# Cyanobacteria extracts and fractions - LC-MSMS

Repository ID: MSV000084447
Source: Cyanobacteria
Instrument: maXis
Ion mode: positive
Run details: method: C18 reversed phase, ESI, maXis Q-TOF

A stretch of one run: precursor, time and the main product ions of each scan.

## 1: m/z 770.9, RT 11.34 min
**big peaks (above 33% of base peak)** 226.9
**mid-size peaks (8-33%)** 90.9, 158.9, 294.9, 362.9, 430.9
**small peaks (below 8%)** 227.9, 299.0

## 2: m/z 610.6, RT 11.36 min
**big peaks (above 33% of base peak)** 282.3, 299.3, 310.3, 327.3, 565.6
**mid-size peaks (8-33%)** 158.9, 200.9, 281.3, 283.3, 309.3, 311.3, 566.6
**small peaks (below 8%)** 204.0, 328.3

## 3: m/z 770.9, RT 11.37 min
**big peaks (above 33% of base peak)** 226.9
**mid-size peaks (8-33%)** 158.9, 362.9, 430.9
**small peaks (below 8%)** 294.9

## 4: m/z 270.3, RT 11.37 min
**big peaks (above 33% of base peak)** 186.2, 270.3
**mid-size peaks (8-33%)** 226.2
**small peaks (below 8%)** 90.9, 102.1, 109.0, 114.1, 135.1, 227.2, 254.2

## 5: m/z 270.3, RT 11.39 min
**big peaks (above 33% of base peak)** 186.2, 270.3
**mid-size peaks (8-33%)** 226.2, 230.1
**small peaks (below 8%)** 97.1, 102.1, 184.2, 187.2, 227.2

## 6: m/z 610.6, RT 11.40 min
**big peaks (above 33% of base peak)** 200.9, 282.3, 299.3, 310.3, 327.3, 565.6
**mid-size peaks (8-33%)** 226.9, 271.0, 281.3, 283.3, 309.3, 311.3, 328.3, 566.6

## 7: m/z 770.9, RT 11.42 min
**big peaks (above 33% of base peak)** 226.9
**mid-size peaks (8-33%)** 158.9, 294.9, 362.9, 430.9

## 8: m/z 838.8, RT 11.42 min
**big peaks (above 33% of base peak)** 226.9, 362.9
**mid-size peaks (8-33%)** 158.9, 294.9, 430.9, 498.9
**small peaks (below 8%)** 227.9, 363.9

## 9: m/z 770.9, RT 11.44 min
**big peaks (above 33% of base peak)** 226.9
**mid-size peaks (8-33%)** 158.9, 294.9, 362.9, 430.9
**small peaks (below 8%)** 90.9

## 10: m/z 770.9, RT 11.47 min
**big peaks (above 33% of base peak)** 226.9
**mid-size peaks (8-33%)** 158.9, 294.9, 362.9, 430.9

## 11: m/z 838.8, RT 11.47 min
**big peaks (above 33% of base peak)** 226.9, 362.9
**mid-size peaks (8-33%)** 158.9, 294.9, 430.9
**small peaks (below 8%)** 90.9, 498.9

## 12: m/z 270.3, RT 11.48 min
**big peaks (above 33% of base peak)** 186.2, 226.2, 270.3
**mid-size peaks (8-33%)** 227.2
**small peaks (below 8%)** 102.1, 187.2, 204.0

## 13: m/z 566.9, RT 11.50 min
**big peaks (above 33% of base peak)** 158.9, 226.9
**mid-size peaks (8-33%)** 90.9, 282.3, 310.3
**small peaks (below 8%)** 161.0, 327.3

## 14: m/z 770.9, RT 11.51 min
**big peaks (above 33% of base peak)** 226.9
**mid-size peaks (8-33%)** 158.9, 362.9, 430.9
**small peaks (below 8%)** 297.0

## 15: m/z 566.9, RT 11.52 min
**big peaks (above 33% of base peak)** 158.9, 226.9
**mid-size peaks (8-33%)** 90.9, 282.3, 310.3
**small peaks (below 8%)** 227.9, 283.3, 294.9

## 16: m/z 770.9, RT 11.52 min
**big peaks (above 33% of base peak)** 226.9
**mid-size peaks (8-33%)** 158.9, 294.9, 362.9, 430.9
**small peaks (below 8%)** 90.9

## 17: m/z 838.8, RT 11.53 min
**big peaks (above 33% of base peak)** 226.9, 362.9
**mid-size peaks (8-33%)** 158.9, 294.9, 430.9
**small peaks (below 8%)** 363.9, 431.9, 498.9, 566.9

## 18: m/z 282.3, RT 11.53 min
**big peaks (above 33% of base peak)** 240.3
**mid-size peaks (8-33%)** 97.1, 123.1, 147.0, 184.2, 186.2, 202.9, 238.2, 241.3, 242.3, 282.3

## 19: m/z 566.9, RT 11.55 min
**big peaks (above 33% of base peak)** 158.9, 226.9
**mid-size peaks (8-33%)** 90.9, 282.3
**small peaks (below 8%)** 227.9, 310.3, 327.3

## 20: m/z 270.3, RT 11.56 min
**big peaks (above 33% of base peak)** 186.2, 270.3
**mid-size peaks (8-33%)** 204.0, 226.2
**small peaks (below 8%)** 69.0, 114.1, 148.1, 156.2, 184.2, 187.1, 203.0, 227.2

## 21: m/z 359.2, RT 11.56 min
**big peaks (above 33% of base peak)** 90.9, 359.2
**mid-size peaks (8-33%)** 158.9, 357.2, 359.2
**small peaks (below 8%)** 157.0, 175.0, 223.0, 226.9, 292.1

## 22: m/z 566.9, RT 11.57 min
**big peaks (above 33% of base peak)** 158.9, 226.9
**mid-size peaks (8-33%)** 90.9, 310.3
**small peaks (below 8%)** 227.9, 282.3

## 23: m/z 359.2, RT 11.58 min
**big peaks (above 33% of base peak)** 359.2
**mid-size peaks (8-33%)** 90.9, 157.0, 158.9, 226.9, 357.2
**small peaks (below 8%)** 179.0

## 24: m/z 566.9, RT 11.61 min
**big peaks (above 33% of base peak)** 158.9, 226.9
**mid-size peaks (8-33%)** 90.9
**small peaks (below 8%)** 282.3, 310.3

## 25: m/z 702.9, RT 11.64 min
**big peaks (above 33% of base peak)** 226.9
**mid-size peaks (8-33%)** 158.9, 362.9
**small peaks (below 8%)** 227.9, 294.9, 430.9

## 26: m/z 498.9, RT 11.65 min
**big peaks (above 33% of base peak)** 90.9, 158.9, 226.9
**small peaks (below 8%)** 157.0, 161.0, 163.0

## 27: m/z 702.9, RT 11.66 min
**big peaks (above 33% of base peak)** 226.9
**mid-size peaks (8-33%)** 90.9, 158.9, 294.9, 362.9

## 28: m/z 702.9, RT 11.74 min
**big peaks (above 33% of base peak)** 226.9
**mid-size peaks (8-33%)** 90.9, 158.9, 362.9
**small peaks (below 8%)** 294.9

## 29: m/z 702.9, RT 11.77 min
**big peaks (above 33% of base peak)** 226.9
**mid-size peaks (8-33%)** 158.9, 362.9
**small peaks (below 8%)** 90.9, 227.9, 294.9, 430.9

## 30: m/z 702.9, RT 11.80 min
**big peaks (above 33% of base peak)** 226.9
**mid-size peaks (8-33%)** 158.9, 362.9
**small peaks (below 8%)** 294.9, 430.9

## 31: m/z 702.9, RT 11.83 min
**big peaks (above 33% of base peak)** 226.9
**mid-size peaks (8-33%)** 90.9, 158.9, 362.9
**small peaks (below 8%)** 227.9, 430.9

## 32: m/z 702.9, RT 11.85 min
**big peaks (above 33% of base peak)** 226.9
**mid-size peaks (8-33%)** 158.9, 294.9, 362.9
**small peaks (below 8%)** 90.9

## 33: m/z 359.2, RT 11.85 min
**big peaks (above 33% of base peak)** 90.9, 359.2
**mid-size peaks (8-33%)** 158.9, 226.9, 357.2
**small peaks (below 8%)** 157.0, 211.1, 223.0, 291.1, 342.2, 359.2

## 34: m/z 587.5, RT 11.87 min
**big peaks (above 33% of base peak)** 587.5
**small peaks (below 8%)** 158.9, 175.0, 213.0, 226.9, 283.3, 293.1, 315.2, 317.2, 321.0, 437.2, 449.0, 519.3, 585.5

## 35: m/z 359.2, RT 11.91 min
**big peaks (above 33% of base peak)** 90.9, 359.2
**mid-size peaks (8-33%)** 158.9, 226.9, 357.2
**small peaks (below 8%)** 157.0, 223.0

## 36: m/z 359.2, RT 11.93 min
**big peaks (above 33% of base peak)** 90.9, 359.2
**mid-size peaks (8-33%)** 158.9, 226.9
**small peaks (below 8%)** 157.0, 223.0, 357.2

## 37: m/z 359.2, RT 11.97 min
**big peaks (above 33% of base peak)** 90.9, 359.2
**mid-size peaks (8-33%)** 158.9, 226.9
**small peaks (below 8%)** 157.0, 223.0, 293.1

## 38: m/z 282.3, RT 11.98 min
**big peaks (above 33% of base peak)** 240.3
**mid-size peaks (8-33%)** 97.1, 115.9, 147.1, 151.1, 192.1, 199.1, 241.3, 282.3

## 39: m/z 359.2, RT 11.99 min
**big peaks (above 33% of base peak)** 90.9, 359.2
**mid-size peaks (8-33%)** 158.9, 226.9
**small peaks (below 8%)** 157.0, 185.1, 269.1, 357.2, 357.2, 359.2

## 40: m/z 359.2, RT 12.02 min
**big peaks (above 33% of base peak)** 90.9, 359.2
**mid-size peaks (8-33%)** 157.0, 158.9, 226.9
**small peaks (below 8%)** 119.1, 223.0, 357.2, 359.2

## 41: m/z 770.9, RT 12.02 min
**big peaks (above 33% of base peak)** 226.9
**mid-size peaks (8-33%)** 158.9, 362.9, 430.9
**small peaks (below 8%)** 90.9, 200.9, 294.9

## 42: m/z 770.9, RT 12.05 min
**big peaks (above 33% of base peak)** 226.9
**mid-size peaks (8-33%)** 158.9, 362.9
**small peaks (below 8%)** 90.9, 227.9, 294.9, 430.9

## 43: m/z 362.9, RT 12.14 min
**big peaks (above 33% of base peak)** 90.9, 158.9
**mid-size peaks (8-33%)** 226.9, 361.2
**small peaks (below 8%)** 109.0, 184.9, 360.2, 361.1

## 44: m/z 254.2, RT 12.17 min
**big peaks (above 33% of base peak)** 212.2
**mid-size peaks (8-33%)** 213.2, 254.2
**small peaks (below 8%)** 69.0, 83.1, 95.1, 97.1, 100.1, 111.1, 114.1, 123.1, 128.1, 184.9, 210.2

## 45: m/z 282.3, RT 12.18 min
**big peaks (above 33% of base peak)** 240.3
**mid-size peaks (8-33%)** 97.1, 241.3, 282.3
**small peaks (below 8%)** 83.1, 86.1, 111.1, 137.1, 151.1, 156.2, 221.2, 238.2

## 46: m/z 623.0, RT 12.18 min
**big peaks (above 33% of base peak)** 540.0, 623.0
**mid-size peaks (8-33%)** 226.9, 331.9, 394.0, 414.0, 416.0, 456.0, 476.0, 478.0, 558.0
**small peaks (below 8%)** 158.9, 352.0, 541.0

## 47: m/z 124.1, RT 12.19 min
**big peaks (above 33% of base peak)** 124.1
**mid-size peaks (8-33%)** 83.0, 107.0
**small peaks (below 8%)** 62.9, 66.0, 84.0, 106.0, 108.0, 110.1, 121.1, 122.1

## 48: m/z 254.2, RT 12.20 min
**big peaks (above 33% of base peak)** 212.2
**mid-size peaks (8-33%)** 210.2, 213.2, 254.2
**small peaks (below 8%)** 69.0, 83.1, 95.1, 109.1, 123.1, 128.1, 156.2, 193.2, 254.1

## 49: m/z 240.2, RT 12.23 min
**big peaks (above 33% of base peak)** 198.2
**mid-size peaks (8-33%)** 69.0, 199.2, 240.2
**small peaks (below 8%)** 81.0, 83.1, 86.1, 100.1, 114.1, 128.1, 142.1

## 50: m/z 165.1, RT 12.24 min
**big peaks (above 33% of base peak)** 107.0, 124.1
**mid-size peaks (8-33%)** 83.0, 111.1, 123.1, 125.1, 148.1, 163.1
**small peaks (below 8%)** 108.0, 122.0, 123.0, 136.1, 137.1, 138.1

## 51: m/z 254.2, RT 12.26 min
**big peaks (above 33% of base peak)** 212.2
**mid-size peaks (8-33%)** 97.1, 213.2, 254.2
**small peaks (below 8%)** 83.1, 115.9, 148.1, 156.2, 210.2, 213.1

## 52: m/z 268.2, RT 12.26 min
**big peaks (above 33% of base peak)** 226.2
**mid-size peaks (8-33%)** 81.0, 97.1, 186.2, 227.2, 268.2
**small peaks (below 8%)** 69.0, 83.1, 95.1, 100.1, 111.1, 151.1, 196.1, 254.1

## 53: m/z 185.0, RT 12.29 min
**big peaks (above 33% of base peak)** 116.9, 126.9
**mid-size peaks (8-33%)** 98.9, 114.9, 118.0, 118.9, 148.9
**small peaks (below 8%)** 100.9, 115.9, 128.9, 132.9

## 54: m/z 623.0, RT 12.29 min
**big peaks (above 33% of base peak)** 540.0, 623.0
**mid-size peaks (8-33%)** 352.0, 394.0, 414.0, 416.0, 456.0, 476.0, 478.0, 541.0, 558.0
**small peaks (below 8%)** 289.9, 331.9, 458.0

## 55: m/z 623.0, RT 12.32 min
**big peaks (above 33% of base peak)** 540.0, 623.0
**mid-size peaks (8-33%)** 331.9, 394.0, 414.0, 416.0, 456.0, 476.0, 478.0, 541.0, 558.0
**small peaks (below 8%)** 289.9, 352.0, 458.0

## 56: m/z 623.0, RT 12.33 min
**big peaks (above 33% of base peak)** 540.0, 623.0
**mid-size peaks (8-33%)** 331.9, 394.0, 414.0, 416.0, 456.0, 476.0, 478.0, 541.0, 558.0
**small peaks (below 8%)** 289.9, 352.0, 458.0

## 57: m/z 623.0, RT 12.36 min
**big peaks (above 33% of base peak)** 540.0, 623.0
**mid-size peaks (8-33%)** 331.9, 394.0, 414.0, 416.0, 456.0, 476.0, 478.0, 541.0, 558.0
**small peaks (below 8%)** 289.9, 352.0, 458.0

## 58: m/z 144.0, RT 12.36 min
**big peaks (above 33% of base peak)** 84.9
**mid-size peaks (8-33%)** 62.9, 98.0, 116.9, 118.9, 121.9, 122.0, 126.9, 131.9
**small peaks (below 8%)** 79.0, 86.9, 97.0, 104.0, 121.0

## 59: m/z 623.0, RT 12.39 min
**big peaks (above 33% of base peak)** 540.0, 623.0
**mid-size peaks (8-33%)** 331.9, 394.0, 414.0, 416.0, 456.0, 476.0, 478.0, 541.0, 558.0
**small peaks (below 8%)** 289.9, 352.0, 458.0

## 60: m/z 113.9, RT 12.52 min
**big peaks (above 33% of base peak)** 72.9, 90.9
**mid-size peaks (8-33%)** 71.9, 100.9
**small peaks (below 8%)** 74.9, 99.9, 108.9
